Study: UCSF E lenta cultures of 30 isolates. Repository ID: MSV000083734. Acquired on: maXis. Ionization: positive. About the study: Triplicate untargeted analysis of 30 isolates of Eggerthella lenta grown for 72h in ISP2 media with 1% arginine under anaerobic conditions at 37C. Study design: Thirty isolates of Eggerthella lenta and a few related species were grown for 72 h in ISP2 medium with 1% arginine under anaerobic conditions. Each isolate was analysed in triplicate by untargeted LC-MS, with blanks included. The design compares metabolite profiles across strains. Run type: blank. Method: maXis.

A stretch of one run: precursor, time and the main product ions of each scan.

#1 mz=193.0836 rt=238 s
94.064/34, 96.064/30, 97.065/35, 99.987/26, 107.958/47, 121.975/31, 125.961/29, 135.044/100, 137.094/28, 150.938/41, 151.942/40, 152.939/37, 152.960/30, 153.017/30, 157.085/58, 170.976/31, 175.037/65, 193.086/60

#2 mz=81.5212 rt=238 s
75.012/17, 76.489/11, 76.513/45, 76.593/5, 79.017/100

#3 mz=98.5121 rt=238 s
77.998/41, 81.957/11, 87.004/100, 88.003/14, 90.946/12, 96.008/55

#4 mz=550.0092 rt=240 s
100.942/18, 113.044/20, 113.961/24, 115.959/100, 149.131/25, 149.948/32, 151.077/22, 197.084/20, 207.094/18, 251.092/20, 275.904/21, 281.064/20, 304.095/17, 326.919/18, 451.489/33, 493.231/20, 526.990/49, 548.312/27

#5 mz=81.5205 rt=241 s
76.515/67, 77.944/14, 79.017/100

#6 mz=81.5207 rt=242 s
74.976/8, 76.516/98, 79.018/100

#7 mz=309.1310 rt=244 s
81.065/10, 84.079/9, 102.090/8, 123.117/8, 145.050/17, 153.092/12, 161.134/12, 173.099/10, 209.118/9, 220.946/10, 223.093/9, 225.979/8, 230.128/8, 237.153/9, 241.951/7, 244.981/8, 251.131/13, 309.131/100

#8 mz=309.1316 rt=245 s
95.048/7, 99.044/8, 119.087/8, 123.080/8, 137.059/6, 139.009/9, 147.048/6, 156.106/6, 157.019/9, 162.139/7, 163.072/10, 167.145/6, 181.083/11, 183.969/7, 202.109/9, 251.171/6, 307.151/8, 309.134/100

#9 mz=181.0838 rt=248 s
97.996/25, 120.055/16, 121.027/17, 121.107/21, 123.042/17, 123.080/66, 128.062/14, 137.111/17, 138.090/15, 138.957/15, 140.959/20, 141.961/34, 145.070/18, 151.052/15, 152.995/19, 157.070/22, 158.962/20, 181.084/100

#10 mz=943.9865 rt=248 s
95.046/9, 123.080/13, 139.008/19, 146.952/15, 201.058/11, 237.050/10, 239.125/10, 248.988/15, 280.967/11, 308.373/12, 318.048/14, 326.823/10, 330.887/10, 494.877/11, 555.288/11, 673.281/10, 845.472/10, 943.991/100

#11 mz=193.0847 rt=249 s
97.071/53, 97.990/38, 107.082/43, 109.100/36, 120.996/43, 123.117/70, 132.036/44, 133.940/55, 133.969/52, 135.040/37, 136.991/52, 137.057/56, 141.971/100, 150.936/47, 152.959/67, 167.965/67, 184.951/45, 193.088/93

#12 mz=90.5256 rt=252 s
77.997/5, 79.017/14, 82.996/6, 87.004/100, 88.007/11, 88.023/27
